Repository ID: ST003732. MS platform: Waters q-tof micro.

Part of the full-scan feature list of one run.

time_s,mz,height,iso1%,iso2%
311,611.541,8.1e3,-,-
311,392.292,6.8e3,22,-
311,484.283,5.3e3,31,-
311,756.576,3.5e3,-,-
311,361.275,3.3e3,-,-
311,686.573,2.8e3,-,-
311,655.565,2.0e3,41,-
311,837.554,1.4e3,-,-
312,788.544,2.2e3,-,-
312,822.619,1.1e4,-,-
312,390.278,5.7e3,26,-
312,818.572,4.4e3,54,-
312,842.579,1.5e3,-,-
312,692.562,1.5e3,-,-
312,617.548,2.8e3,-,-
312,565.519,1.4e3,40,-
312,698.509,2.6e3,-,-
312,587.538,2.5e3,-,-
312,723.592,1.7e3,-,-
313,820.620,7.7e3,59,-
313,811.607,3.5e3,-,-
313,436.283,3.0e3,-,-
313,861.639,1.8e3,-,-
313,850.574,3.2e3,40,-
313,364.262,1.1e4,20,-
313,811.641,9.1e3,-,-
313,462.298,6.5e3,28,-
313,523.472,3.0e3,-,-
313,285.243,2.4e3,23,-
313,591.536,1.0e4,48,-
313,755.555,8.0e3,-,-
313,339.291,7.4e3,27,-
313,285.245,2.7e3,21,-
314,853.651,6.1e3,33,-
314,846.605,5.4e3,59,-
314,810.585,5.1e3,-,-
314,576.513,2.2e3,-,-
314,313.274,8.9e3,21,-
314,584.526,6.4e3,44,13
314,731.577,2.1e3,-,-
314,816.571,2.1e3,-,-
314,776.532,1.7e3,-,-
314,563.465,1.6e3,-,-
314,567.496,1.5e3,51,-
314,750.542,5.5e3,49,-
314,852.648,1.0e4,-,-
314,311.259,7.6e3,21,-
314,549.489,6.3e3,40,-
314,726.535,4.2e3,-,-
314,751.556,2.5e3,-,-
314,338.342,1.5e3,-,-
314,550.503,1.5e3,-,-
314,589.482,8.3e3,52,-
314,575.509,5.0e3,-,-
314,734.548,5.0e3,-,-
314,664.457,5.0e3,26,-
314,605.453,3.9e3,36,-
314,746.507,3.2e3,-,-
314,708.509,2.0e3,-,-
314,793.545,1.6e3,-,-
314,102.128,1.6e3,-,-
315,848.650,9.6e3,51,-
315,785.579,6.8e3,-,-
315,615.497,6.7e3,41,-
315,524.540,6.1e3,49,-
315,677.525,2.9e3,-,-
315,731.569,2.3e3,-,-
315,612.560,1.9e3,-,-
315,610.541,5.6e3,-,-
315,631.471,3.9e3,33,-
315,802.560,2.7e3,50,-
315,812.534,1.9e3,-,-
315,721.506,1.9e3,-,-
315,838.561,2.5e3,-,-
315,912.635,1.5e3,53,-
315,806.580,1.4e3,-,-
315,824.648,7.9e3,48,-
315,802.575,4.1e3,55,-
315,149.024,2.5e3,-,-
315,730.571,9.1e3,-,-
315,802.602,3.0e3,-,-
315,838.552,2.1e3,-,-
315,841.579,1.8e3,-,-
316,852.584,5.3e3,-,-
316,706.564,4.2e3,-,-
316,886.628,3.4e3,59,33
316,842.586,2.9e3,-,-
316,776.554,6.2e3,45,-
316,801.616,4.1e3,-,-
316,744.586,2.3e3,-,-
316,867.657,1.8e3,-,-
316,727.540,1.8e3,-,-
316,823.607,1.2e4,-,-
316,904.603,3.0e3,43,-
316,824.593,2.6e3,-,-
316,844.590,2.1e3,44,-
316,808.625,2.0e3,58,-
316,807.634,1.8e3,-,-
316,895.571,1.5e3,70,-
316,878.587,8.4e3,46,18
